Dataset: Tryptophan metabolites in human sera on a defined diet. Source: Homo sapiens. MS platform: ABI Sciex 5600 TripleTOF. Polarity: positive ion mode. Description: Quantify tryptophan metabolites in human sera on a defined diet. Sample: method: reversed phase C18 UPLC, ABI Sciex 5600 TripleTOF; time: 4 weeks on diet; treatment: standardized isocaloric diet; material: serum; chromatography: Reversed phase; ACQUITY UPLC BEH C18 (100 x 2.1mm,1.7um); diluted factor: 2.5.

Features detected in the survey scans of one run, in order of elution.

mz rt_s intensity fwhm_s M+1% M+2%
406.887 913 1.8e2 37 - -
235.193 913 1.6e2 18 - -
385.878 913 1.5e2 16 - -
467.376 913 1.3e2 18 - -
242.310 913 1.2e2 39 - -
365.178 913 1.2e2 28 - -
282.280 913 1.1e2 25 - -
329.810 913 1.1e2 21 - -
396.370 913 9.0e1 21 - -
251.153 913 7.2e1 37 - -
107.093 915 5.3e2 14 - -
91.060 915 3.1e2 12 - -
81.075 915 2.5e2 14 - -
275.303 915 2.4e2 16 - -
239.113 915 7.6e1 23 - -
94.073 915 7.5e1 18 - -
92.045 918 4.9e2 18 - -
52.021 918 4.2e2 21 - -
239.116 918 3.4e2 16 - -
164.158 918 2.8e2 12 - -
344.326 918 2.7e2 14 - -
309.367 920 3.6e2 14 - -
229.166 920 2.7e2 14 - -
209.210 920 2.0e2 14 - -
126.971 920 1.2e2 51 - -
389.308 922 2.6e2 9 - -
415.320 922 2.1e2 21 - -
446.335 922 2.0e2 11 - -
383.362 922 1.9e2 18 - -
424.321 922 1.4e2 28 - -
117.079 922 1.4e2 14 - -
395.368 922 1.2e2 14 - -
418.298 922 1.1e2 9 - -
433.419 922 8.3e1 18 - -
435.857 922 6.8e1 18 - -
378.868 922 4.9e1 21 - -
315.289 925 2.6e2 16 - -
223.192 925 1.7e2 14 - -
438.840 925 1.3e2 28 - -
371.206 925 5.8e1 21 - -
111.126 927 1.7e2 16 - -
383.336 927 1.4e2 11 - -
471.348 927 1.1e2 14 - -
277.245 932 2.8e2 14 - -
395.321 932 1.6e2 16 - -
465.410 932 1.6e2 18 - -
379.326 932 1.6e2 11 - -
427.343 932 1.2e2 23 - -
416.326 932 1.2e2 37 56 -
477.367 932 1.1e2 16 - -
431.398 932 8.2e1 16 - -
301.171 932 7.3e1 23 - -
432.328 932 5.8e1 16 - -
321.276 934 2.0e2 28 - -
400.319 934 1.3e2 11 - -
372.353 934 1.3e2 21 - -
203.188 934 6.3e1 14 - -
421.304 936 5.0e2 9 - -
468.443 936 4.2e2 14 - -
435.321 936 2.6e2 21 - -
454.329 936 2.3e2 14 - -
489.410 936 2.1e2 21 - -
363.349 936 1.5e2 12 - -
371.268 936 1.2e2 28 - -
490.367 936 1.1e2 23 - -
381.325 936 8.5e1 18 - -
185.171 938 6.0e2 14 15 -
327.260 938 3.4e2 18 - -
181.176 938 3.2e2 16 - -
153.141 938 2.7e2 23 - -
143.119 938 2.7e2 16 - -
209.211 938 2.6e2 21 - -
407.391 938 2.5e2 80 - -
195.193 938 2.3e2 18 - -
163.163 938 2.0e2 21 - -
139.124 938 2.0e2 18 - -
177.180 938 1.8e2 14 - -
135.129 938 1.8e2 23 - -
129.102 938 1.7e2 14 - -
321.244 938 1.6e2 11 - -
191.198 938 1.5e2 21 - -
199.225 938 1.4e2 14 - -
115.084 938 9.7e1 14 - -
358.339 938 8.9e1 34 - -
155.194 938 8.1e1 16 - -
97.072 938 6.8e1 18 - -
111.090 938 6.3e1 18 - -
227.224 941 5.1e2 16 - -
473.201 941 4.8e2 12 - -
171.154 941 3.7e2 16 - -
339.219 941 2.5e2 21 - -
241.241 941 2.3e2 14 - -
149.146 941 1.6e2 21 - -
471.394 941 1.6e2 53 - -
341.216 941 1.5e2 16 - -
331.298 941 1.5e2 11 - -
380.289 941 1.3e2 16 - -
409.310 941 1.0e2 21 - -
339.252 941 1.0e2 23 - -
280.192 941 8.9e1 23 - -
475.353 941 8.4e1 16 - -
301.110 941 8.1e1 23 - -
159.153 941 6.7e1 18 - -
373.317 941 6.5e1 16 - -
348.325 943 6.0e2 16 - -
213.206 943 5.9e2 16 23 -
199.189 943 5.8e2 18 16 -
326.341 943 5.5e2 14 18 -
380.252 943 3.4e2 18 35 58
349.324 943 3.1e2 25 - -
157.137 943 3.0e2 14 - -
305.277 943 2.6e2 12 - -
167.158 943 2.1e2 18 - -
395.256 943 1.7e2 16 - -
125.105 943 1.6e2 23 - -
141.176 943 1.2e2 14 - -
127.158 943 1.0e2 14 - -
85.107 943 8.2e1 9 - -
99.125 943 6.7e1 14 - -
493.168 945 3.6e2 11 - -
451.428 945 2.4e2 14 - -
489.373 945 1.9e2 25 36 -
389.240 945 1.1e2 16 - -
416.409 945 8.6e1 18 - -
483.388 945 7.1e1 21 - -
393.129 948 3.2e2 11 - -
433.416 948 2.8e2 18 - -
489.380 948 1.7e2 25 41 -
301.324 948 1.4e2 16 - -
207.195 948 8.2e1 57 - -
353.222 948 7.0e1 11 - -
357.186 948 4.5e1 11 - -
308.329 950 3.1e2 18 - -
351.287 950 1.6e2 14 - -
365.304 950 8.8e1 16 - -
372.143 950 8.6e1 34 - -
453.360 950 8.2e1 14 - -
297.274 952 5.3e2 9 - -
371.859 952 1.3e2 30 - -
279.123 952 7.8e1 41 - -
51.013 952 7.8e1 78 - -
327.113 952 6.4e1 28 - -
267.148 952 5.3e1 32 - -
341.305 955 5.3e2 7 - -
447.400 955 3.9e2 14 - -
441.347 955 3.8e2 46 - -
342.316 955 3.7e2 21 34 -
357.341 955 3.2e2 16 36 -
297.310 955 3.0e2 34 - -
487.352 955 2.8e2 37 41 -
337.271 955 2.8e2 14 - -
267.296 955 2.5e2 11 - -
404.831 955 2.5e2 21 - -
349.222 955 2.4e2 28 - -
425.322 955 2.3e2 18 - -
295.183 955 2.1e2 11 - -
329.279 955 2.1e2 18 - -
361.207 955 2.0e2 28 - -
300.177 955 1.9e2 41 - -
273.196 955 1.8e2 14 - -
493.439 955 1.8e2 16 - -
198.204 955 1.8e2 25 - -
487.395 955 1.8e2 23 - -
430.422 955 1.7e2 14 - -
383.334 955 1.7e2 53 - -
293.236 955 1.7e2 7 - -
397.272 955 1.7e2 30 - -
223.190 955 1.5e2 16 - -
262.178 955 1.4e2 18 - -
486.898 955 1.3e2 16 - -
371.202 955 1.3e2 14 - -
323.261 955 1.3e2 14 - -
420.796 955 1.3e2 14 - -
268.299 955 1.2e2 21 - -
355.109 955 1.2e2 23 - -
322.280 955 1.2e2 41 - -
336.167 955 1.1e2 25 - -
229.223 955 1.1e2 23 - -
385.222 955 1.0e2 11 - -
326.414 955 1.0e2 39 - -
251.152 955 9.0e1 16 - -
189.182 955 9.0e1 23 - -
283.146 955 9.0e1 25 - -
350.289 955 8.8e1 46 - -
253.242 955 8.5e1 41 - -
151.162 955 8.4e1 39 - -
221.138 955 7.9e1 30 - -
384.264 955 7.5e1 9 - -
265.132 955 7.4e1 14 - -
55.044 957 3.9e2 34 - -
307.292 957 8.2e1 23 - -
81.075 957 5.2e1 32 - -
61.011 957 4.7e1 18 - -
425.364 959 1.4e2 14 - -
491.419 959 8.7e1 16 - -
323.182 959 7.1e1 30 - -
137.144 959 6.7e1 37 - -
399.267 961 2.7e2 9 - -
179.196 961 1.3e2 32 - -
301.174 961 1.2e2 53 - -
